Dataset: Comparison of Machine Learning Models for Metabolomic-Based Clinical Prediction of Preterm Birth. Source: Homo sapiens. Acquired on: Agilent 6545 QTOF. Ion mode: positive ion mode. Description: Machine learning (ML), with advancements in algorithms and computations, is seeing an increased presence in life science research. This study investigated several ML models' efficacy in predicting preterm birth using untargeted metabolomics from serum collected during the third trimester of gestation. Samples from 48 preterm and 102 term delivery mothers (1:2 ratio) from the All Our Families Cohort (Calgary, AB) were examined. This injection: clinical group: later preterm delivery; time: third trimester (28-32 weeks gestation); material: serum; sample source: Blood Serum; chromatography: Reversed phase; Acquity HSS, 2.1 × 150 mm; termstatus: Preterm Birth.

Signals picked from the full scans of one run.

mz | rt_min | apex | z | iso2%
379.207 | 7.99 | 5.4e2 | - | -
301.251 | 8.00 | 4.9e2 | - | -
128.951 | 8.00 | 1.7e3 | - | -
225.196 | 8.00 | 4.8e2 | - | -
172.170 | 8.01 | 2.4e3 | - | -
286.273 | 8.01 | 2.4e3 | 1 | -
405.186 | 8.01 | 8.5e2 | - | -
205.120 | 8.02 | 8.2e2 | - | -
294.203 | 8.02 | 6.3e2 | - | -
255.158 | 8.04 | 1.7e3 | - | -
265.104 | 8.05 | 1.8e3 | - | -
397.182 | 8.05 | 5.8e2 | - | -
241.169 | 8.05 | 4.8e2 | - | -
423.196 | 8.05 | 5.6e2 | - | -
249.145 | 8.06 | 1.9e3 | - | -
251.161 | 8.06 | 5.9e2 | - | -
369.186 | 8.06 | 5.2e2 | - | -
223.130 | 8.06 | 6.0e2 | - | -
274.273 | 8.06 | 5.0e2 | - | -
247.129 | 8.07 | 1.2e3 | - | -
225.147 | 8.07 | 5.3e2 | - | -
403.253 | 8.08 | 8.2e2 | - | -
275.184 | 8.08 | 5.6e2 | - | -
96.960 | 8.08 | 8.0e2 | - | -
381.233 | 8.08 | 5.3e2 | - | -
332.182 | 8.09 | 1.6e3 | - | -
261.109 | 8.09 | 8.9e2 | - | -
160.956 | 8.09 | 6.9e2 | - | -
209.153 | 8.10 | 5.1e2 | - | -
289.140 | 8.10 | 1.7e3 | 1 | -
353.192 | 8.10 | 1.7e3 | 1 | -
244.637 | 8.10 | 5.1e2 | - | -
321.144 | 8.10 | 5.0e2 | - | -
307.186 | 8.11 | 1.7e3 | 1 | -
358.294 | 8.11 | 6.2e2 | - | -
199.169 | 8.11 | 6.0e2 | - | -
431.275 | 8.11 | 5.7e2 | - | -
373.272 | 8.11 | 9.9e2 | - | -
461.270 | 8.11 | 5.3e2 | - | -
212.088 | 8.12 | 3.0e3 | - | -
402.247 | 8.12 | 1.1e3 | - | -
232.601 | 8.12 | 1.1e3 | - | -
311.182 | 8.12 | 8.0e2 | - | -
349.161 | 8.12 | 7.9e2 | - | -
355.261 | 8.12 | 7.0e2 | - | -
385.221 | 8.12 | 3.2e3 | 1 | -
367.210 | 8.12 | 2.6e3 | 1 | -
178.123 | 8.12 | 1.1e3 | - | -
423.177 | 8.12 | 5.2e2 | - | -
417.244 | 8.13 | 7.7e2 | - | -
469.173 | 8.13 | 5.3e2 | - | -
492.179 | 8.13 | 4.7e2 | - | -
330.166 | 8.13 | 8.7e2 | - | -
212.590 | 8.13 | 6.3e2 | - | -
425.213 | 8.14 | 2.0e3 | 1 | -
265.104 | 8.15 | 3.1e3 | 1 | -
156.578 | 8.15 | 7.4e2 | - | -
267.119 | 8.15 | 6.5e2 | - | -
186.956 | 8.15 | 1.2e3 | - | -
347.217 | 8.16 | 5.6e2 | - | -
370.226 | 8.16 | 8.5e2 | - | -
652.398 | 8.17 | 5.1e2 | 2 | -
233.114 | 8.17 | 1.7e3 | - | -
305.170 | 8.18 | 5.4e2 | - | -
337.160 | 8.18 | 4.7e2 | - | -
393.187 | 8.18 | 7.1e2 | - | -
373.218 | 8.19 | 6.5e2 | - | -
307.150 | 8.19 | 4.7e2 | - | -
299.182 | 8.19 | 2.6e3 | 1 | -
140.068 | 8.19 | 1.0e3 | - | -
608.874 | 8.19 | 5.5e2 | - | -
630.887 | 8.19 | 4.9e2 | - | -
302.304 | 8.20 | 1.5e3 | - | -
379.207 | 8.20 | 7.6e2 | - | -
472.301 | 8.21 | 2.9e3 | 1 | -
450.320 | 8.21 | 1.4e3 | 1 | -
347.265 | 8.21 | 1.0e3 | - | -
432.309 | 8.21 | 9.9e2 | - | -
285.064 | 8.21 | 6.6e2 | - | -
265.146 | 8.21 | 5.8e2 | - | -
257.070 | 8.21 | 4.7e2 | - | -
414.298 | 8.21 | 1.3e3 | 1 | -
630.385 | 8.21 | 8.0e2 | - | -
383.168 | 8.21 | 5.8e2 | - | -
263.161 | 8.22 | 3.0e3 | 1 | -
244.637 | 8.22 | 7.2e2 | - | -
219.135 | 8.22 | 5.1e2 | - | -
421.181 | 8.23 | 6.9e2 | - | -
439.192 | 8.23 | 5.3e2 | - | -
255.098 | 8.24 | 1.2e3 | - | -
437.177 | 8.24 | 6.8e2 | - | -
330.244 | 8.24 | 5.6e2 | - | -
233.151 | 8.24 | 2.3e3 | - | -
240.120 | 8.24 | 1.3e3 | - | -
608.372 | 8.24 | 1.0e3 | - | -
253.140 | 8.25 | 1.7e3 | - | -
586.359 | 8.25 | 1.2e3 | 2 | -
275.122 | 8.25 | 1.0e3 | - | -
213.148 | 8.25 | 1.0e3 | - | -
248.162 | 8.25 | 8.6e2 | - | -
